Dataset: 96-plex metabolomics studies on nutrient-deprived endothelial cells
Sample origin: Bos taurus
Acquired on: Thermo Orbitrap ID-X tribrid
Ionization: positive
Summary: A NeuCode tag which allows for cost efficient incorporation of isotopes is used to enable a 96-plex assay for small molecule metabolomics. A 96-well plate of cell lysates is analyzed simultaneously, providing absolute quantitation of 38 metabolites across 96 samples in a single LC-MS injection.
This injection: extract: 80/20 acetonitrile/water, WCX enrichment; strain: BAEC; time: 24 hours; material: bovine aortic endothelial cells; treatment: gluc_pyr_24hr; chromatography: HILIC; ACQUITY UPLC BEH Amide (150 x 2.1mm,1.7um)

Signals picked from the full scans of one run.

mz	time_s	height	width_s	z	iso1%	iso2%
241.264	647	7.1e5	14	-	-	-
245.308	647	2.4e5	8	-	-	-
243.280	647	2.2e5	6	-	-	-
243.284	647	2.2e5	16	-	-	-
238.224	647	2.0e5	8	-	-	-
244.299	647	1.8e5	11	-	-	-
244.305	647	1.6e5	5	-	-	-
212.116	648	6.8e5	11	-	-	-
299.249	649	2.1e5	16	-	-	-
293.308	649	1.5e5	22	-	-	-
297.329	649	1.2e5	25	-	-	-
295.287	649	1.1e5	8	-	-	-
237.277	649	1.0e5	11	-	-	-
243.288	650	7.8e5	6	-	-	-
241.278	650	1.6e5	9	-	-	-
243.217	650	1.5e5	24	-	-	-
212.222	651	2.6e5	8	-	-	-
217.151	651	1.8e5	9	-	-	-
213.160	651	1.5e5	11	-	-	-
294.314	652	1.9e5	8	-	-	-
216.141	652	3.3e5	19	1	13	-
296.325	653	2.1e5	6	-	-	-
245.289	653	6.5e5	11	-	-	-
243.296	653	1.2e5	13	-	-	-
238.230	653	1.1e5	11	-	-	-
219.213	654	1.3e5	6	-	-	-
295.352	655	4.4e5	16	-	-	-
298.362	655	3.5e5	11	-	-	-
239.209	655	1.7e5	8	-	-	-
237.276	655	1.0e5	5	1	27	-
302.372	657	1.2e5	11	-	-	-
235.168	657	2.4e5	6	-	-	-
245.238	657	1.8e5	6	-	-	-
244.311	657	1.6e5	6	-	-	-
245.314	657	1.2e5	11	-	-	-
242.222	657	1.0e5	8	-	-	-
235.184	657	1.0e5	8	-	-	-
296.324	658	1.9e5	8	-	-	-
245.290	658	2.2e5	6	-	-	-
210.227	659	7.0e5	13	-	-	-
244.229	660	1.8e5	21	-	-	-
215.239	660	7.9e5	8	-	-	-
212.229	660	4.7e5	14	-	-	-
219.274	660	3.9e5	9	-	-	-
292.302	661	1.4e5	6	-	-	-
209.216	662	8.7e5	11	-	-	-
209.230	662	7.9e5	13	-	-	-
211.226	662	7.5e5	10	-	-	-
216.265	662	6.6e5	8	-	-	-
211.244	662	5.1e5	11	-	-	-
245.223	663	5.2e5	11	-	-	-
210.220	663	2.5e5	11	-	-	-
242.222	664	1.5e5	9	-	-	-
217.272	665	9.5e5	6	-	-	-
210.214	665	2.2e5	5	-	-	-
243.226	666	5.3e5	19	-	-	-
214.248	666	9.5e5	9	-	-	-
245.223	667	4.3e5	5	-	-	-
213.206	667	1.5e5	4	-	-	-
216.266	668	4.1e5	3	-	-	-
237.227	670	2.2e5	5	-	-	-
236.240	671	4.0e5	7	-	-	-
239.262	672	8.0e5	8	-	-	-
236.243	672	3.4e5	8	-	-	-
236.224	672	1.5e5	6	-	-	-
212.116	672	6.4e5	12	-	-	-
215.263	672	1.5e5	3	-	-	-
243.158	673	5.8e5	10	1	11	-
236.221	673	2.7e5	7	-	-	-
240.269	673	1.2e5	10	-	-	-
235.240	673	1.1e5	5	-	-	-
214.237	673	6.7e5	4	-	-	-
214.255	673	4.0e5	4	-	-	-
215.144	673	3.7e5	16	-	-	-
235.237	674	2.7e5	7	-	-	-
216.260	674	3.3e5	8	-	-	-
216.269	674	1.9e5	9	-	-	-
219.253	674	1.8e5	3	-	-	-
244.291	675	1.5e5	12	-	-	-
209.227	675	4.5e5	4	-	-	-
219.285	675	3.3e5	10	-	-	-
214.262	675	1.4e5	4	-	-	-
239.190	676	2.4e5	3	-	-	-
244.274	676	1.6e5	6	-	-	-
240.196	676	1.0e5	5	-	-	-
243.266	676	1.0e5	11	-	-	-
213.248	676	7.2e5	12	-	-	-
216.227	676	2.1e5	3	-	-	-
217.243	676	1.1e5	8	-	-	-
217.288	677	2.9e5	4	-	-	-
245.238	678	3.8e5	4	-	-	-
210.223	678	2.2e5	4	-	-	-
217.151	678	2.0e5	6	-	-	-
217.276	680	4.1e5	10	-	-	-
217.243	680	2.2e5	3	-	-	-
219.169	680	2.1e5	23	-	-	-
238.184	681	4.5e5	10	-	-	-
240.196	681	2.1e5	8	-	-	-
238.278	681	1.7e5	3	-	-	-
239.281	681	1.4e5	5	-	-	-
237.228	681	1.2e5	16	-	-	-
213.241	681	3.2e5	9	-	-	-
210.208	681	1.1e5	7	-	-	-
239.190	682	5.6e5	6	-	-	-
235.259	682	2.1e5	5	-	-	-
209.226	682	3.7e5	11	-	-	-
219.209	682	1.7e5	4	-	-	-
216.282	682	1.4e5	8	-	-	-
218.290	682	9.6e4	14	-	-	-
241.241	683	4.2e5	8	-	-	-
218.249	683	9.5e5	14	-	-	-
217.288	683	8.7e5	8	-	-	-
219.255	683	4.7e5	16	-	-	-
217.276	683	3.9e5	7	-	-	-
217.243	683	3.4e5	12	-	-	-
213.181	683	1.8e5	8	-	-	-
215.251	683	1.3e5	11	-	-	-
255.320	684	6.9e5	11	-	-	-
256.301	684	6.2e5	5	-	-	-
258.308	684	5.3e5	6	-	-	-
258.330	684	5.1e5	5	-	-	-
255.323	684	4.1e5	11	-	-	-
259.300	684	3.4e5	5	-	-	-
255.317	684	3.2e5	11	-	-	-
258.315	684	2.8e5	8	-	-	-
252.296	684	2.8e5	5	-	-	-
260.314	684	1.7e5	9	-	-	-
259.302	684	1.6e5	6	-	-	-
258.302	684	9.8e4	11	-	-	-
240.219	685	1.6e5	9	-	-	-
219.301	685	1.8e5	7	-	-	-
212.177	685	1.7e5	8	-	-	-
217.234	685	1.5e5	15	-	-	-
214.181	685	1.4e5	8	-	-	-
218.294	685	1.4e5	8	-	-	-
213.183	685	1.3e5	9	-	-	-
216.221	685	1.1e5	6	-	-	-
211.171	685	1.0e5	7	-	-	-
216.261	685	1.0e5	13	-	-	-
214.190	685	1.0e5	6	-	-	-
217.194	685	1.0e5	6	-	-	-
215.215	685	1.0e5	6	-	-	-
253.305	685	3.7e5	13	-	-	-
253.314	685	2.4e5	13	-	-	-
255.270	685	1.7e5	8	-	-	-
260.310	685	1.2e5	6	-	-	-
257.299	685	1.1e5	6	2	36	-
258.305	685	1.0e5	8	-	-	-
235.231	686	3.0e5	8	-	-	-
242.262	686	1.8e5	6	-	-	-
235.275	686	1.6e5	16	-	-	-
239.234	686	1.5e5	11	-	-	-
236.208	686	1.0e5	8	-	-	-
212.116	686	6.1e5	14	-	-	-
219.164	686	4.6e5	11	-	-	-
218.246	686	4.6e5	14	-	-	-
218.203	686	2.4e5	8	-	-	-
214.254	686	1.8e5	9	-	-	-
259.314	687	5.3e5	8	-	-	-
258.289	687	4.6e5	9	-	-	-
257.331	687	2.6e5	11	-	-	-
252.297	687	1.5e5	5	-	-	-
260.308	687	1.4e5	9	-	-	-
259.057	687	1.3e5	8	-	-	-
256.237	687	1.2e5	8	-	-	-
259.334	687	1.1e5	11	-	-	-
244.186	688	2.1e5	8	-	-	-
245.281	688	1.8e5	8	-	-	-
236.234	688	1.1e5	8	-	-	-
215.261	688	6.9e5	8	-	-	-
211.217	688	5.0e5	8	-	-	-
214.236	688	3.5e5	14	1	15	-
213.249	688	3.5e5	6	-	-	-
215.185	688	2.3e5	8	-	-	-
210.245	688	1.1e5	5	-	-	-
218.316	688	1.0e5	8	-	-	-
260.270	688	7.1e5	8	-	-	-
256.247	688	6.6e5	8	-	-	-
260.345	688	5.4e5	9	-	-	-
260.321	688	5.1e5	9	-	-	-
257.256	688	4.9e5	8	-	-	-
259.266	688	3.6e5	6	-	-	-
259.278	688	3.4e5	6	-	-	-
252.222	688	3.2e5	6	-	-	-
256.250	688	3.1e5	8	-	-	-
251.219	688	3.0e5	8	-	-	-
256.244	688	2.7e5	8	-	-	-
255.250	688	2.3e5	6	-	-	-
255.253	688	1.8e5	8	-	-	-
251.265	688	1.5e5	9	-	-	-
250.213	688	1.4e5	6	-	-	-
260.275	688	1.3e5	6	-	-	-
258.278	688	1.3e5	8	-	-	-
260.342	688	1.2e5	8	-	-	-
260.272	688	1.1e5	6	-	-	-
255.284	688	1.1e5	11	-	-	-
255.299	688	9.7e4	13	-	-	-
239.303	689	6.6e5	6	-	-	-
236.243	689	4.1e5	9	-	-	-
244.183	689	3.7e5	8	-	-	-
